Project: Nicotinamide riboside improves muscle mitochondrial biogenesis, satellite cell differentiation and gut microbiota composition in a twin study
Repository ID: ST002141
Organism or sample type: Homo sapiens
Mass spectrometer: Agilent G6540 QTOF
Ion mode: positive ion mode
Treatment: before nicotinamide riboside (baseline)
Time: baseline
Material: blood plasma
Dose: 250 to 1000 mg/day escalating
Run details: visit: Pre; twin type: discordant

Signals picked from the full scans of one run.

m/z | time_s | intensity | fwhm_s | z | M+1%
215.126 | 291 | 6.4e2 | 9 | - | -
136.111 | 291 | 5.8e2 | 16 | - | -
1032.768 | 291 | 5.6e2 | 10 | - | -
1508.681 | 291 | 4.8e2 | 4 | - | -
316.322 | 291 | 4.6e2 | 6 | - | -
541.453 | 291 | 3.8e2 | 7 | - | -
692.832 | 292 | 1.0e3 | 10 | - | -
483.408 | 292 | 6.9e2 | 10 | - | -
409.372 | 292 | 5.4e2 | 4 | - | -
472.901 | 292 | 4.8e2 | 7 | - | -
133.032 | 293 | 1.4e3 | 3 | - | -
601.944 | 293 | 8.6e2 | 2 | - | -
805.906 | 293 | 7.3e2 | 2 | - | -
873.890 | 293 | 6.4e2 | 4 | - | -
222.113 | 293 | 6.1e2 | 12 | - | -
204.134 | 293 | 1.8e3 | 2 | - | -
194.022 | 293 | 1.6e3 | 4 | - | -
329.997 | 293 | 1.5e3 | 4 | - | -
104.053 | 293 | 1.1e3 | 2 | - | -
533.958 | 293 | 8.8e2 | 2 | - | -
226.159 | 293 | 8.4e2 | 16 | - | -
397.984 | 293 | 8.0e2 | 2 | - | -
941.880 | 293 | 6.1e2 | 2 | - | -
109.076 | 293 | 5.1e2 | 6 | - | -
129.102 | 294 | 8.5e2 | 8 | - | -
212.145 | 294 | 7.5e2 | 22 | - | -
896.793 | 294 | 7.3e2 | 11 | - | -
144.102 | 294 | 2.0e3 | 9 | 1 | 20
250.177 | 294 | 1.2e3 | 16 | - | -
512.414 | 294 | 1.1e3 | 39 | - | -
556.440 | 294 | 1.1e3 | 16 | - | -
143.118 | 294 | 6.5e2 | 22 | - | -
682.804 | 294 | 5.3e2 | 7 | - | -
237.232 | 294 | 5.0e2 | 6 | - | -
571.459 | 295 | 6.4e2 | 12 | - | -
431.919 | 295 | 5.4e2 | 3 | - | -
322.287 | 295 | 4.8e2 | 5 | - | -
694.829 | 295 | 4.7e2 | 7 | - | -
830.805 | 295 | 4.4e2 | 9 | - | -
750.789 | 295 | 3.9e2 | 9 | - | -
420.883 | 296 | 1.1e3 | 12 | - | -
540.445 | 296 | 9.2e2 | 32 | - | -
199.130 | 296 | 6.7e2 | 6 | - | -
585.471 | 296 | 5.6e2 | 10 | - | -
490.868 | 296 | 4.7e2 | 9 | - | -
142.095 | 296 | 4.0e2 | 4 | - | -
311.255 | 296 | 3.8e2 | 12 | - | -
482.404 | 296 | 2.2e3 | 129 | - | -
352.896 | 296 | 1.4e3 | 7 | - | -
288.289 | 296 | 1.0e3 | 12 | - | -
208.134 | 296 | 5.9e2 | 10 | - | -
218.919 | 296 | 5.5e2 | 10 | - | -
702.535 | 296 | 3.8e2 | 26 | - | -
584.470 | 297 | 6.5e2 | 13 | - | -
450.316 | 297 | 5.4e2 | 9 | - | -
570.456 | 298 | 1.5e3 | 15 | - | -
624.845 | 298 | 1.1e3 | 12 | - | -
556.859 | 298 | 9.8e2 | 11 | - | -
174.124 | 298 | 8.9e2 | 3 | - | -
559.515 | 298 | 7.5e2 | 9 | - | -
527.433 | 298 | 7.2e2 | 51 | - | -
406.328 | 298 | 5.9e2 | 17 | - | -
663.447 | 298 | 5.4e2 | 7 | - | -
223.155 | 298 | 5.4e2 | 3 | - | -
391.340 | 298 | 4.1e2 | 20 | - | -
146.980 | 298 | 2.3e3 | 13 | - | -
216.922 | 298 | 2.1e3 | 9 | - | -
488.870 | 298 | 9.9e2 | 12 | - | -
685.433 | 298 | 5.1e2 | 21 | - | -
413.266 | 299 | 1.4e3 | 14 | - | -
364.341 | 299 | 1.0e3 | 17 | - | -
111.091 | 299 | 5.8e2 | 13 | - | -
339.344 | 299 | 5.3e2 | 10 | - | -
103.955 | 299 | 1.7e3 | 14 | - | -
284.295 | 299 | 1.1e3 | 12 | - | -
105.954 | 299 | 9.7e2 | 12 | - | -
158.092 | 300 | 4.4e2 | 7 | - | -
295.210 | 300 | 4.3e2 | 4 | - | -
115.086 | 300 | 4.2e2 | 9 | - | -
284.910 | 301 | 6.4e2 | 6 | - | -
497.422 | 301 | 5.4e2 | 45 | - | -
208.132 | 301 | 5.1e2 | 6 | - | -
272.234 | 301 | 5.1e2 | 7 | - | -
614.481 | 301 | 9.6e2 | 18 | - | -
370.953 | 301 | 6.7e2 | 4 | - | -
333.299 | 301 | 5.3e2 | 11 | - | -
223.216 | 301 | 4.0e2 | 19 | - | -
280.987 | 302 | 2.1e3 | 4 | - | -
234.981 | 302 | 1.1e3 | 4 | - | -
348.974 | 302 | 1.1e3 | 5 | - | -
251.180 | 302 | 6.5e2 | 8 | - | -
227.173 | 302 | 6.1e2 | 5 | - | -
435.321 | 302 | 5.3e2 | 9 | - | -
541.446 | 302 | 4.2e2 | 8 | - | -
266.219 | 302 | 4.1e2 | 7 | - | -
783.028 | 302 | 2.2e3 | 3 | - | -
241.155 | 302 | 1.7e3 | 26 | - | -
468.388 | 302 | 1.3e3 | 24 | - | -
348.971 | 302 | 8.7e2 | 6 | - | -
259.005 | 303 | 2.0e3 | 3 | - | -
178.086 | 303 | 1.8e3 | 3 | - | -
396.037 | 303 | 1.3e3 | 2 | - | -
470.996 | 303 | 8.8e2 | 3 | - | -
538.983 | 303 | 5.7e2 | 3 | - | -
408.367 | 304 | 1.2e3 | 22 | - | -
270.957 | 304 | 1.0e3 | 6 | - | -
326.991 | 304 | 8.5e2 | 4 | - | -
158.067 | 304 | 9.8e2 | 7 | - | -
395.355 | 304 | 6.7e2 | 16 | - | -
409.370 | 304 | 6.0e2 | 5 | - | -
513.417 | 304 | 5.0e2 | 12 | - | -
413.266 | 305 | 1.3e3 | 3 | - | -
382.379 | 305 | 1.3e3 | 7 | - | -
707.488 | 305 | 6.7e2 | 10 | - | -
210.159 | 305 | 5.7e2 | 11 | - | -
168.123 | 305 | 5.2e2 | 20 | - | -
600.466 | 305 | 6.3e2 | 47 | - | -
156.113 | 305 | 4.7e2 | 14 | - | -
537.535 | 305 | 4.3e2 | 21 | - | -
526.430 | 306 | 1.8e3 | 46 | - | -
406.330 | 306 | 8.0e2 | 4 | - | -
336.311 | 306 | 7.2e2 | 12 | - | -
658.508 | 306 | 6.2e2 | 33 | - | -
425.365 | 306 | 4.5e2 | 34 | - | -
352.895 | 306 | 4.2e2 | 5 | - | -
140.069 | 307 | 1.9e3 | 4 | - | -
391.283 | 307 | 1.3e3 | 5 | - | -
130.086 | 307 | 9.9e2 | 4 | - | -
298.025 | 307 | 9.8e2 | 3 | - | -
322.286 | 307 | 5.6e2 | 6 | - | -
196.023 | 307 | 5.4e2 | 5 | - | -
219.027 | 307 | 5.1e2 | 8 | - | -
295.213 | 307 | 4.6e2 | 4 | - | -
55.054 | 307 | 1.1e3 | 3 | - | -
131.082 | 307 | 6.2e2 | 6 | - | -
242.222 | 307 | 6.0e2 | 4 | - | -
154.026 | 308 | 1.8e3 | 4 | - | -
430.160 | 308 | 1.8e3 | 5 | 1 | 37
365.066 | 308 | 1.5e3 | 2 | - | -
125.021 | 308 | 6.6e2 | 3 | - | -
528.197 | 308 | 5.4e2 | 4 | - | -
501.198 | 308 | 5.4e2 | 4 | - | -
199.992 | 308 | 4.9e2 | 2 | - | -
506.347 | 308 | 4.8e2 | 3 | - | -
778.513 | 308 | 4.8e2 | 4 | - | -
80.948 | 309 | 1.9e3 | 4 | - | -
294.939 | 309 | 1.5e3 | 6 | - | -
406.124 | 309 | 1.3e3 | 2 | - | -
355.038 | 309 | 1.3e3 | 2 | - | -
60.080 | 309 | 1.1e3 | 3 | - | -
284.909 | 309 | 9.9e2 | 6 | - | -
353.966 | 309 | 7.3e2 | 3 | - | -
309.227 | 309 | 5.0e2 | 9 | - | -
548.970 | 309 | 4.1e2 | 3 | - | -
199.130 | 309 | 7.9e2 | 5 | - | -
334.137 | 309 | 5.6e2 | 6 | - | -
679.509 | 309 | 4.0e2 | 16 | - | -
439.382 | 310 | 7.9e2 | 31 | - | -
685.429 | 310 | 5.8e2 | 6 | - | -
195.185 | 310 | 4.6e2 | 6 | - | -
664.457 | 310 | 4.5e2 | 9 | - | -
395.355 | 310 | 7.5e2 | 35 | - | -
119.016 | 310 | 7.0e2 | 3 | - | -
158.092 | 310 | 4.4e2 | 5 | - | -
428.338 | 310 | 4.0e2 | 3 | - | -
339.342 | 312 | 7.5e2 | 2 | - | -
136.043 | 312 | 7.1e2 | 3 | - | -
295.208 | 312 | 5.2e2 | 7 | - | -
122.054 | 312 | 5.0e2 | 4 | - | -
435.321 | 312 | 4.4e2 | 10 | - | -
266.223 | 312 | 3.8e2 | 9 | - | -
663.452 | 312 | 6.3e2 | 23 | - | -
707.489 | 312 | 5.6e2 | 7 | - | -
243.287 | 312 | 5.5e2 | 32 | - | -
615.482 | 312 | 5.3e2 | 7 | - | -
237.233 | 312 | 5.2e2 | 17 | - | -
409.370 | 312 | 4.5e2 | 15 | - | -
142.097 | 313 | 8.0e2 | 18 | - | -
250.178 | 313 | 7.3e2 | 10 | - | -
308.293 | 313 | 6.8e2 | 10 | - | -
450.321 | 313 | 3.9e2 | 7 | - | -
383.397 | 313 | 3.8e2 | 3 | - | -
130.159 | 313 | 2.2e3 | 53 | - | -
351.330 | 313 | 5.4e2 | 7 | - | -
150.113 | 313 | 4.2e2 | 7 | - | -
215.139 | 314 | 7.7e2 | 4 | - | -
571.461 | 314 | 5.3e2 | 19 | - | -
469.392 | 314 | 5.3e2 | 38 | - | -
362.923 | 314 | 4.3e2 | 4 | - | -
168.123 | 315 | 6.3e2 | 6 | - | -
428.383 | 315 | 5.2e2 | 6 | - | -
145.097 | 315 | 4.5e2 | 10 | - | -
153.065 | 315 | 3.8e2 | 5 | - | -
205.068 | 315 | 1.8e3 | 2 | - | -
336.317 | 315 | 4.1e2 | 5 | - | -
565.567 | 315 | 3.8e2 | 6 | - | -
394.352 | 316 | 2.3e3 | 112 | - | -
251.184 | 316 | 7.6e2 | 15 | - | -
265.115 | 316 | 5.4e2 | 16 | - | -
450.315 | 316 | 4.6e2 | 6 | - | -
